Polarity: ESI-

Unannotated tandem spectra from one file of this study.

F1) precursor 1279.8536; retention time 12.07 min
[78.9585,10]  [96.9691,5]  [690.3982,4]  [708.4088,15]  [994.6232,13]  [1035.6498,100]  [1261.8430,6]  [1279.8536,96]
